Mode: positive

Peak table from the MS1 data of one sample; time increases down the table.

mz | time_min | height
110.019 | 11.82 | 4.8e1
523.284 | 11.82 | 4.1e1
544.266 | 11.83 | 1.0e1
195.998 | 11.83 | 9.1e0
633.205 | 11.84 | 3.6e1
112.959 | 11.84 | 9.1e0
111.980 | 11.85 | 1.5e1
184.992 | 11.86 | 4.9e1
111.519 | 11.86 | 3.3e1
128.951 | 11.86 | 2.7e1
141.969 | 11.87 | 7.6e1
580.300 | 11.87 | 6.7e1
651.216 | 11.87 | 2.5e1
597.313 | 11.88 | 1.0e2
637.215 | 11.89 | 2.6e1
503.356 | 11.89 | 1.6e1
137.969 | 11.89 | 1.3e1
529.414 | 11.90 | 2.4e1
113.019 | 11.91 | 3.0e1
145.959 | 11.92 | 1.7e1
156.993 | 11.92 | 1.7e1
512.402 | 11.92 | 1.1e1
153.963 | 11.92 | 7.1e0
528.413 | 11.94 | 7.3e1
577.413 | 11.94 | 2.3e1
158.969 | 11.95 | 7.4e1
114.086 | 11.95 | 8.0e0
489.347 | 11.96 | 8.7e1
485.390 | 11.96 | 3.9e1
112.967 | 11.96 | 1.3e1
145.947 | 11.96 | 1.1e1
113.969 | 11.97 | 5.0e1
269.200 | 11.97 | 2.7e1
437.404 | 11.97 | 8.1e0
528.423 | 11.97 | 9.4e1
441.374 | 11.97 | 4.8e1
130.968 | 11.97 | 3.0e1
468.390 | 11.97 | 1.9e1
433.241 | 11.98 | 4.5e1
261.219 | 11.98 | 2.0e1
111.979 | 11.98 | 1.8e1
151.101 | 11.98 | 1.2e1
424.347 | 11.99 | 3.7e1
306.286 | 11.99 | 1.3e1
467.359 | 12.00 | 3.7e1
165.992 | 12.00 | 2.5e1
620.300 | 12.00 | 2.0e1
126.971 | 12.00 | 9.5e0
149.984 | 12.00 | 8.1e0
151.991 | 12.00 | 4.1e0
489.338 | 12.01 | 9.4e1
140.997 | 12.01 | 2.8e1
171.994 | 12.02 | 7.1e0
423.335 | 12.03 | 6.9e1
139.991 | 12.03 | 5.7e1
446.317 | 12.03 | 5.6e1
111.523 | 12.03 | 4.3e1
115.969 | 12.03 | 3.4e1
402.300 | 12.03 | 8.3e1
338.285 | 12.03 | 4.5e1
100.011 | 12.03 | 1.7e1
169.984 | 12.03 | 1.6e1
128.955 | 12.04 | 3.3e1
492.136 | 12.04 | 7.1e0
322.303 | 12.05 | 4.0e1
434.236 | 12.05 | 2.7e1
112.518 | 12.05 | 2.3e1
555.428 | 12.06 | 8.4e0
291.263 | 12.07 | 7.9e1
533.371 | 12.07 | 4.8e1
393.328 | 12.07 | 4.2e1
831.352 | 12.07 | 5.3e0
518.321 | 12.08 | 4.5e1
372.295 | 12.08 | 2.7e1
241.899 | 12.08 | 2.3e1
358.276 | 12.08 | 7.8e1
163.997 | 12.08 | 7.1e0
245.889 | 12.08 | 5.7e0
446.323 | 12.09 | 4.7e1
165.988 | 12.09 | 2.7e1
460.344 | 12.09 | 1.6e1
379.306 | 12.10 | 1.2e2
503.365 | 12.10 | 2.4e1
336.285 | 12.11 | 1.1e2
126.970 | 12.11 | 1.1e1
484.385 | 12.12 | 1.2e2
371.281 | 12.12 | 9.7e1
410.358 | 12.12 | 7.9e1
113.967 | 12.12 | 5.0e1
393.319 | 12.12 | 3.5e1
243.894 | 12.12 | 1.4e1
433.239 | 12.13 | 1.1e2
498.367 | 12.13 | 9.0e1
423.343 | 12.14 | 7.2e1
352.312 | 12.14 | 4.5e1
128.959 | 12.14 | 3.6e1
115.969 | 12.14 | 3.1e1
436.268 | 12.14 | 2.6e1
101.069 | 12.14 | 9.1e0
114.024 | 12.14 | 1.0e1
